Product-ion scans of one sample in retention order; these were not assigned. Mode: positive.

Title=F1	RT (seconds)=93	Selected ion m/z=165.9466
Peak,MZ,Abundance
1,150.1410,29
2,151.0038,9
3,151.0139,9
4,151.0207,13
5,151.0349,100
6,151.0549,11
7,152.0394,10
8,152.0576,10
9,155.9737,53

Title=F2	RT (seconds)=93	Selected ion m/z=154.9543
Peak,MZ,Abundance
1,153.9580,5
2,153.9961,10
3,154.0413,10
4,154.0587,5
5,154.0811,5
6,154.0960,4
7,154.1530,7
8,154.1623,5
9,154.9095,4
10,154.9649,7
11,154.9892,100
12,155.0666,10
13,155.0868,10
14,155.1489,4

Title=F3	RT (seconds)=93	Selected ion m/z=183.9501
Peak,MZ,Abundance
1,150.0004,42
2,151.0524,25
3,165.0946,29
4,167.0084,100
5,167.0168,65
6,168.0124,48
7,170.0670,37

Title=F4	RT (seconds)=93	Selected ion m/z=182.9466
Peak,MZ,Abundance
1,164.9455,30
2,166.1153,29
3,166.9510,48
4,166.9616,100
5,167.0100,99
6,167.7984,32
7,168.0260,29
8,168.0528,32
9,178.1206,38

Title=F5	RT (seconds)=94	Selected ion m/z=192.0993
Peak,MZ,Abundance
1,151.9518,25
2,152.9610,100
3,152.9676,39
4,154.9671,41
5,154.9904,44
6,155.0000,26
7,174.9541,27

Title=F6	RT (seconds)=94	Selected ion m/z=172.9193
Peak,MZ,Abundance
1,154.9683,10
2,155.0823,6
3,156.0143,5
4,158.0022,100
5,158.0415,5
6,158.9658,5

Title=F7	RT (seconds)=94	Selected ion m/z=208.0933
Peak,MZ,Abundance
1,151.0068,22
2,152.0385,26
3,159.0248,15
4,165.9115,19
5,166.9589,46
6,166.9788,19
7,167.0050,42
8,167.0642,19
9,167.9790,16
10,168.0534,65
11,169.0561,13
12,169.9716,59
13,169.9832,100
14,170.0060,15
15,170.9753,16
16,171.0083,16
17,177.9594,16
18,191.0311,30
19,193.0812,14
20,193.9389,15
21,193.9855,16
22,208.0935,13

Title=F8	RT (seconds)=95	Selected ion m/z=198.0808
Peak,MZ,Abundance
1,155.0044,42
2,155.9728,65
3,155.9849,18
4,156.0053,22
5,156.0152,26
6,156.9721,33
7,157.9661,13
8,158.0017,100
9,158.0124,26
10,158.9589,87
11,159.9708,26
12,159.9783,22
13,160.9700,15
14,160.9870,14
15,160.9971,12
16,179.9919,14
17,182.9606,53
18,182.9819,19
19,183.1360,16
20,185.9858,32
21,186.9881,20
22,191.1300,12

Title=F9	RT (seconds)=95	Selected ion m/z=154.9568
Peak,MZ,Abundance
1,154.0783,6
2,154.0977,12
3,154.9893,100
4,155.0570,7
5,155.0739,26
6,155.0912,17
7,155.1167,4
8,155.1516,5

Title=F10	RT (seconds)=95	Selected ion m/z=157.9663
Peak,MZ,Abundance
1,157.0473,22
2,157.0724,4
3,157.0903,2
4,157.1019,7
5,157.1242,4
6,157.9953,15
7,158.0037,52
8,158.0447,2
9,158.0537,2
10,158.0965,100
11,158.1476,2
12,158.1585,2

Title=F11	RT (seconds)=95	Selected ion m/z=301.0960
Peak,MZ,Abundance
1,156.9737,100
2,159.9621,37
3,160.9146,40
4,174.9244,42
5,174.9327,44
6,199.0266,42
7,199.9938,41
8,200.0035,49
9,217.8564,77
10,218.8690,95
11,220.8590,34
12,230.1462,34
13,257.0646,37
14,258.8872,65
15,259.0257,62
16,263.0207,41
17,263.0663,48
18,268.9824,38
19,282.0569,57
20,285.0966,55
21,285.1667,47
22,286.1021,42

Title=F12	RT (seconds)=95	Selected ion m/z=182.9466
Peak,MZ,Abundance
1,150.0016,28
2,164.9790,70
3,165.0567,23
4,166.0190,32
5,166.9609,78
6,167.0083,79
7,168.0180,100
8,168.9890,54
9,169.0194,25
10,178.9925,30
11,182.9474,35

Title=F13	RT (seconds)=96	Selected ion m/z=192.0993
Peak,MZ,Abundance
1,151.9466,67
2,151.9769,34
3,152.9622,100
4,153.9542,34
5,154.9655,65
6,154.9920,28
7,177.0357,39

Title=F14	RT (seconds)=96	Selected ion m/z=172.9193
Peak,MZ,Abundance
1,153.0469,4
2,153.9814,6
3,154.0079,4
4,155.0148,5
5,155.9782,32
6,156.0002,4
7,156.0117,13
8,156.9578,5
9,156.9734,13
10,157.0952,5
11,157.9707,15
12,157.9978,65
13,158.0056,100
14,158.0483,5
15,158.0834,8
16,158.9533,10
17,158.9621,13
18,159.0980,8

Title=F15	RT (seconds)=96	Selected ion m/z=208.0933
Peak,MZ,Abundance
1,150.0616,32
2,151.0181,13
3,153.0035,22
4,153.0111,14
5,166.9537,32
6,167.9813,27
7,168.0077,17
8,168.0496,100
9,169.0524,17
10,169.9661,20
11,169.9784,99
12,169.9921,32
13,170.0672,28
14,173.9263,14
15,191.0734,20
16,191.0881,55
17,192.0621,17
18,193.0918,19
19,193.9262,14
20,193.9354,19
21,193.9887,17
22,197.9922,12

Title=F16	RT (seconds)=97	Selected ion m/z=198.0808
Peak,MZ,Abundance
1,155.0049,52
2,155.9689,36
3,155.9777,20
4,156.0102,100
5,156.9801,42
6,157.9679,21
7,157.9793,13
8,157.9917,36
9,157.9996,62
10,158.0083,50
11,158.9603,70
12,159.9664,25
13,159.9738,40
14,160.9623,14
15,160.9882,13
16,169.9687,29
17,179.9884,23
18,181.9885,13
19,182.9622,28
20,182.9917,14
21,184.0274,24
22,185.9780,11

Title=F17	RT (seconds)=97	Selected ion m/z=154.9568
Peak,MZ,Abundance
1,154.0587,6
2,154.0740,4
3,154.0808,4
4,154.0914,5
5,154.1310,6
6,154.9714,11
7,154.9920,100
8,155.0632,6
9,155.0835,8
10,155.0904,9
11,155.1547,5

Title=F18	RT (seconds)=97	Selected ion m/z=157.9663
Peak,MZ,Abundance
1,156.9811,1
2,156.9990,1
3,157.0487,23
4,157.0801,10
5,157.0896,2
6,157.1084,1
7,158.0031,33
8,158.0959,100
9,158.1571,1

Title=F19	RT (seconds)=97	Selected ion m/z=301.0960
Peak,MZ,Abundance
1,156.0239,39
2,156.9714,58
3,156.9778,100
4,160.9165,36
5,174.9348,43
6,197.1324,62
7,199.0235,38
8,199.0347,42
9,199.9880,27
10,215.8661,40
11,216.9807,37
12,220.8636,60
13,242.8767,37
14,244.9342,35
15,260.2300,27
16,262.8582,90
17,264.0671,35
18,268.9904,32
19,282.0641,27
20,285.0919,27
21,285.1092,84
22,285.1639,58

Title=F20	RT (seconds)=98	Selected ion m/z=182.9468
Peak,MZ,Abundance
1,149.9983,36
2,153.9572,27
3,154.9883,18
4,159.9685,35
5,163.0821,25
6,165.0658,17
7,166.9597,100
8,167.0037,34
9,167.0157,73
10,168.9619,26
11,175.0889,16
12,178.9858,29

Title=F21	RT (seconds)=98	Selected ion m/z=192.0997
Peak,MZ,Abundance
1,150.9352,30
2,151.0322,41
3,151.9528,99
4,152.9555,50
5,152.9639,100
6,153.9506,36
7,154.1033,28
8,154.9665,100
9,154.9889,32
10,155.0050,39
11,172.9505,44
12,173.0635,29
13,174.9573,43
14,177.0325,49
15,178.1004,32

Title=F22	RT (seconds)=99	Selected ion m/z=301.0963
Peak,MZ,Abundance
1,156.9713,29
2,174.9301,78
3,177.8617,28
4,199.0260,28
5,200.0160,44
6,205.1929,27
7,216.8632,45
8,216.9744,29
9,217.8566,34
10,218.8678,73
11,219.9568,25
12,223.0315,49
13,226.9195,42
14,235.8710,59
15,244.8617,37
16,245.0846,31
17,259.0228,33
18,262.8554,29
19,267.0003,54
20,268.9891,41
21,285.1034,100
22,285.1742,48

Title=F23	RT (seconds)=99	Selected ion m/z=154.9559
Peak,MZ,Abundance
1,153.0668,100

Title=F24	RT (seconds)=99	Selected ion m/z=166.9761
Peak,MZ,Abundance
1,151.0346,100
2,151.9402,6
3,153.0304,12
4,155.9729,80
5,156.9796,19

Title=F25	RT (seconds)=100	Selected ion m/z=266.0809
Peak,MZ,Abundance
1,167.0157,9
2,167.0229,10
3,168.0458,11
4,179.0228,9
5,181.0332,39
6,181.0450,25
7,184.0270,13
8,184.9649,19
9,201.0590,11
10,208.9346,10
11,222.0909,16
12,223.0685,26
13,223.0821,99
14,223.0951,16
15,224.0745,10
16,224.0824,14
17,225.0672,10
18,225.0974,100
19,226.0959,16
20,227.0996,10
21,232.9479,10
22,243.0899,10

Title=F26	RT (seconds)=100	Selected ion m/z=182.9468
Peak,MZ,Abundance
1,154.8468,27
2,161.1980,45
3,165.0533,56
4,166.9521,59
5,167.0115,100
6,168.0088,28
7,168.0433,64
8,168.0509,39
9,169.0065,51

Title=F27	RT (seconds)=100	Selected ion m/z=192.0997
Peak,MZ,Abundance
1,151.9469,77
2,152.9640,68
3,153.9445,53
4,153.9534,51
5,154.9682,100
6,154.9891,100
7,155.0037,43
8,157.9719,75
9,172.9566,40
10,174.9548,44
11,177.0332,75

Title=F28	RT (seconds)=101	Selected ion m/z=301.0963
Peak,MZ,Abundance
1,156.9742,29
2,158.9692,20
3,160.9234,30
4,173.9560,22
5,174.9318,32
6,174.9380,49
7,199.9962,21
8,217.0078,24
9,217.9796,32
10,217.9875,32
11,222.8553,23
12,226.9305,28
13,244.9343,100
14,259.0177,27
15,261.9394,24
16,262.8545,42
17,268.9810,23
18,271.2112,23
19,282.0454,22
20,285.0957,32
21,285.1094,53
22,285.1712,40

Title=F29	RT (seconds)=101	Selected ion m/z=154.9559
Peak,MZ,Abundance
1,153.9582,16
2,154.9900,100
3,155.0377,4
4,155.0683,4
5,155.0895,12
6,155.1065,4

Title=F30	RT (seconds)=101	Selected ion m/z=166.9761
Peak,MZ,Abundance
1,149.9992,17
2,150.0558,16
3,151.0328,100
4,151.9523,32
5,152.0432,17
6,153.0660,13
7,153.9839,19
8,155.9706,65
9,155.9782,81
10,163.9658,12
11,164.9771,13
12,166.9773,83

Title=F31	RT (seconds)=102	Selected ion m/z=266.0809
Peak,MZ,Abundance
1,167.0138,10
2,167.0219,11
3,179.0197,28
4,181.0382,23
5,184.0296,24
6,184.9865,13
7,201.0651,14
8,211.0125,9
9,212.0077,10
10,222.0882,12
11,223.0738,56
12,223.0848,100
13,224.0818,24
14,224.0929,10
15,225.0797,14
16,225.0953,84
17,225.1079,19
18,226.0240,11
19,226.0900,15
20,226.1001,16
21,226.9635,21
22,247.0297,9

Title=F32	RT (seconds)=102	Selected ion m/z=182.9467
Peak,MZ,Abundance
1,151.0021,48
2,153.9416,67
3,159.9714,44
4,165.0367,48
5,165.1225,54
6,165.9602,56
7,166.9592,100
8,168.0083,76
9,168.0157,56
10,168.0468,79
11,168.9228,48
12,169.8563,56
13,180.9944,46

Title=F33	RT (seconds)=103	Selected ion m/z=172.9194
Peak,MZ,Abundance
1,153.9473,9
2,154.0349,4
3,154.9633,9
4,155.9744,28
5,156.0120,9
6,156.0199,8
7,158.0017,100
8,158.0117,32
9,158.9601,26
10,159.0278,5

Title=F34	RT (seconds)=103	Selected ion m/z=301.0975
Peak,MZ,Abundance
1,156.0096,36
2,156.9751,61
3,160.9156,34
4,171.0134,29
5,174.9281,80
6,174.9379,41
7,182.9349,34
8,184.0314,34
9,184.8829,29
10,186.9338,34
11,216.9781,63
12,217.8634,44
13,226.9293,37
14,227.8588,34
15,229.0182,37
16,244.8711,29
17,244.9322,37
18,258.8884,71
19,259.0291,45
20,259.1022,37
21,263.0564,100
22,283.0518,43

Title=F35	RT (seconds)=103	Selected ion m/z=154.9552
Peak,MZ,Abundance
1,153.9632,5
2,154.0618,4
3,154.9562,3
4,154.9669,4
5,154.9914,100
6,155.0670,4
7,155.0746,4
8,155.1146,8
9,155.1591,3

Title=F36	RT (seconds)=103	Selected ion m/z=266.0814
Peak,MZ,Abundance
1,154.9729,15
2,166.9666,8
3,179.0181,12
4,181.0267,8
5,181.0404,11
6,182.0319,10
7,184.0264,10
8,188.9128,9
9,190.9427,8
10,201.0607,8
11,208.0107,7
12,222.0835,11
13,223.0766,100
14,223.0903,18
15,224.0849,9
16,225.0859,60
17,225.0992,56
18,226.0965,10
19,227.0394,27
20,227.0876,10
21,228.1038,9
22,233.9081,7

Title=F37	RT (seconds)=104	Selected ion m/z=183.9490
Peak,MZ,Abundance
1,158.7971,44
2,159.9783,42
3,165.0930,44
4,168.0121,100
5,181.0030,42
6,182.0867,93

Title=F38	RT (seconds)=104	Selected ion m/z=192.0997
Peak,MZ,Abundance
1,152.9615,100

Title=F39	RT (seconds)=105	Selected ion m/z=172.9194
Peak,MZ,Abundance
1,154.9639,14
2,155.9741,20
3,156.0028,7
4,156.0110,8
5,156.9702,8
6,156.9777,6
7,158.0006,100
8,159.0288,4
9,159.1188,4
10,163.1617,4

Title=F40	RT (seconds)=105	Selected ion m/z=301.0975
Peak,MZ,Abundance
1,156.9748,44
2,158.9732,48
3,160.9150,50
4,174.9332,51
5,206.1865,29
6,213.8677,34
7,216.9400,29
8,216.9808,43
9,217.8615,43
10,226.9294,100
11,240.9482,37
12,241.8917,43
13,242.0369,34
14,244.8819,35
15,244.9336,77
16,258.8882,34
17,259.0334,43
18,262.8610,65
19,283.0499,55
20,285.1060,43
21,285.1754,57
22,285.2247,54

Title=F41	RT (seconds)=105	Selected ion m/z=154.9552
Peak,MZ,Abundance
1,153.0677,100

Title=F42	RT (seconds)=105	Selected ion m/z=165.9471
Peak,MZ,Abundance
1,149.9809,19
2,151.0307,100
3,151.0359,32
4,152.0354,65
5,153.9860,18
6,155.9636,18
7,155.9767,58

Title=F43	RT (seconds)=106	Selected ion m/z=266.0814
Peak,MZ,Abundance
1,157.9949,6
2,179.0229,11
3,181.0304,18
4,181.0394,6
5,183.0443,7
6,184.0303,7
7,185.9591,9
8,199.0455,7
9,201.0634,9
10,211.0550,5
11,223.0816,100
12,224.0830,14
13,224.8843,17
14,224.9555,7
15,225.0976,73
16,225.1115,13
17,226.0904,5
18,226.1027,27
19,227.0385,17
20,247.0358,15
21,247.9612,12
22,248.9742,8

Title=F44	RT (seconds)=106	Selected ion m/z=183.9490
Peak,MZ,Abundance
1,149.9892,19
2,152.0454,33
3,152.1389,20
4,160.0526,18
5,160.9182,32
6,164.9324,23
7,165.0548,23
8,165.9253,20
9,167.0151,100
10,167.1410,21
11,168.0119,35
12,168.0452,38
13,168.0692,41
14,169.0743,21
15,169.9758,22
16,170.0570,42
17,170.1959,21
18,175.1530,19
19,179.0011,96
20,179.8116,21
21,179.9918,19

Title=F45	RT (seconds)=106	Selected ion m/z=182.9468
Peak,MZ,Abundance
1,151.0532,25
2,155.1007,28
3,159.9731,25
4,165.1435,25
5,165.9888,29
6,166.9509,69
7,166.9639,23
8,166.9845,24
9,167.0083,33
10,167.0175,100
11,167.9556,25
12,167.9777,28
13,169.1149,36
14,173.7897,28
15,175.0745,48

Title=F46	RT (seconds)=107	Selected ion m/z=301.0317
Peak,MZ,Abundance
1,156.0168,27
2,156.9688,30
3,173.8740,26
4,174.8698,26
5,174.9348,100
6,197.0271,31
7,216.9845,57
8,217.8603,27
9,218.8737,43
10,219.0036,25
11,219.9529,33
12,220.9605,23
13,244.9329,51
14,263.8830,22
15,282.0361,28
16,283.0548,26
17,284.0635,35
18,285.1025,44
19,285.1449,23
20,285.1735,48
21,286.1047,32
22,295.8578,25

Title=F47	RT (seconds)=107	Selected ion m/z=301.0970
Peak,MZ,Abundance
1,160.9216,29
2,174.9332,100
3,195.0361,51
4,199.9985,35
5,201.0895,38
6,205.1952,35
7,216.9789,61
8,217.8533,34
9,218.8691,71
10,220.8535,35
11,220.8668,76
12,226.9292,38
13,244.9372,78
14,244.9464,34
15,253.0864,30
16,258.8991,31
17,259.0136,33
18,259.8747,32
19,263.8636,30
20,285.0889,41
21,285.1010,79
22,289.8748,38

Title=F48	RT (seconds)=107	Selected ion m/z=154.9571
Peak,MZ,Abundance
1,153.9606,4
2,154.0049,5
3,154.0511,4
4,154.1281,4
5,154.1628,7
6,154.9622,4
7,154.9901,100
8,155.0726,7
9,155.0894,16
10,155.1549,5

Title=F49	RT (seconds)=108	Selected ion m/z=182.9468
Peak,MZ,Abundance
1,158.0041,37
2,165.0480,41
3,165.0636,77
4,166.0126,73
5,167.0150,33
6,168.0513,100
7,168.9728,47
8,169.0194,33
9,182.9460,81

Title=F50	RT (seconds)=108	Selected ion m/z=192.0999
Peak,MZ,Abundance
1,151.9522,53
2,152.9638,53
3,154.9680,100
4,154.9921,58
5,172.9557,55

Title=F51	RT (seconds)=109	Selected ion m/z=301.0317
Peak,MZ,Abundance
1,156.9738,38
2,157.9738,39
3,171.0097,25
4,174.9278,59
5,184.0262,43
6,203.8775,27
7,216.9440,45
8,217.0013,37
9,217.8570,100
10,219.9439,27
11,221.0246,28
12,223.0180,24
13,226.9351,26
14,241.9864,24
15,259.9942,45
16,263.0682,27
17,283.0461,33
18,284.0521,28
19,285.1025,42
20,285.1566,42
21,285.1724,51
22,294.6888,31

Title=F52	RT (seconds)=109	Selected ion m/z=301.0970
Peak,MZ,Abundance
1,156.9724,36
2,174.9324,93
3,192.9408,37
4,199.0281,34
5,213.8641,43
6,216.9853,62
7,217.0540,31
8,217.8528,48
9,217.8655,30
10,219.8654,39
11,226.1946,31
12,235.8689,38
13,236.9040,34
14,244.9365,100
15,258.8885,55
16,258.9343,29
17,262.8584,40
18,266.8908,29
19,285.1064,36
20,285.1674,53
21,286.0568,32
22,295.3672,43

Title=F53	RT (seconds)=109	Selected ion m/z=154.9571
Peak,MZ,Abundance
1,153.9657,7
2,154.0056,14
3,154.1239,8
4,154.9857,43
5,154.9932,100
6,155.0078,15
7,155.0159,11
8,155.0823,15
9,155.0948,7

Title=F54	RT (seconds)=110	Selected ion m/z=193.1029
Peak,MZ,Abundance
1,151.9522,70
2,151.9801,16
3,152.9635,53
4,152.9723,18
5,153.9492,69
6,154.9618,54
7,154.9716,45
8,154.9899,44
9,155.9719,100
10,157.9644,23
11,174.9513,27
12,174.9899,16

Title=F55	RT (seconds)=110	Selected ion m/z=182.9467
Peak,MZ,Abundance
1,153.0139,45
2,156.0336,41
3,156.0652,100
4,164.9398,60
5,165.0569,41
6,166.9553,45
7,167.0175,87
8,168.0247,45
9,168.0528,49
10,168.9818,47
11,168.9911,43
12,176.9743,41
13,178.9832,49

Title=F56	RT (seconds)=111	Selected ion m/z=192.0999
Peak,MZ,Abundance
1,151.0281,34
2,151.0359,37
3,151.9460,42
4,152.0394,21
5,152.9556,52
6,152.9654,67
7,153.0681,22
8,153.9573,26
9,153.9666,27
10,154.9673,100
11,154.9863,66
12,155.0044,76
13,155.0228,20
14,157.9652,21
15,172.9635,36
16,173.0615,22
17,174.9513,96
18,176.0351,29
19,177.0053,20
20,177.0315,24
21,177.1569,21
22,178.9926,24

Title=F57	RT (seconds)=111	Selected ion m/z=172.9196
Peak,MZ,Abundance
1,153.9483,5
2,154.0865,5
3,154.9670,41
4,155.9722,31
5,156.0072,25
6,158.0021,100
7,158.9613,57

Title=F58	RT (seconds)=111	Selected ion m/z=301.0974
Peak,MZ,Abundance
1,156.9745,97
2,174.8833,34
3,178.9303,62
4,184.0115,27
5,186.0365,33
6,198.9417,25
7,205.1929,44
8,207.8292,52
9,218.8657,44
10,219.9838,30
11,240.8804,36
12,240.8938,32
13,243.8921,24
14,244.8600,28
15,244.9397,100
16,245.8794,40
17,259.0300,41
18,259.8961,31
19,263.1995,43
20,263.8552,39
21,268.9055,52
22,282.0578,34

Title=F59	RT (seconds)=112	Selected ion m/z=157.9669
Peak,MZ,Abundance
1,151.9260,100

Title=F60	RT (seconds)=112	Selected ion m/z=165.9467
Peak,MZ,Abundance
1,150.0028,14
2,151.0189,11
3,151.0320,39
4,151.0385,13
5,151.9453,11
6,151.9894,16
7,152.0354,15
8,153.9800,16
9,155.9739,100

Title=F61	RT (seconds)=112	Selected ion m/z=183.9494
Peak,MZ,Abundance
1,165.0750,33
2,165.9795,25
3,166.9609,85
4,167.0077,46
5,167.0137,35
6,168.8324,26
7,169.0139,100
8,169.9825,26
9,170.0596,31
10,173.1685,30
11,174.1847,31
12,176.0451,40
13,180.8788,64

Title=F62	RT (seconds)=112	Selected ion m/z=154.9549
Peak,MZ,Abundance
1,153.9383,9
2,154.0073,9
3,154.0824,7
4,154.9686,19
5,154.9862,100
6,154.9963,62
7,155.0885,57
8,155.1005,8
9,155.1536,9

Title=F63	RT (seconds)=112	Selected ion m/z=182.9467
Peak,MZ,Abundance
1,157.9074,51
2,159.8472,64
3,159.9672,95
4,165.0597,100
5,165.9832,40
6,166.0599,44
7,166.9639,78
8,167.0118,87
9,167.0187,76
10,167.0300,42
11,175.8848,53
12,176.9269,42
13,178.9861,49

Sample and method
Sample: method: UPLC-QTOF DDA MS/MS, 1 uL injection; run type: blank
Study: Zostera 171106 CDWpeak 150-1200mz
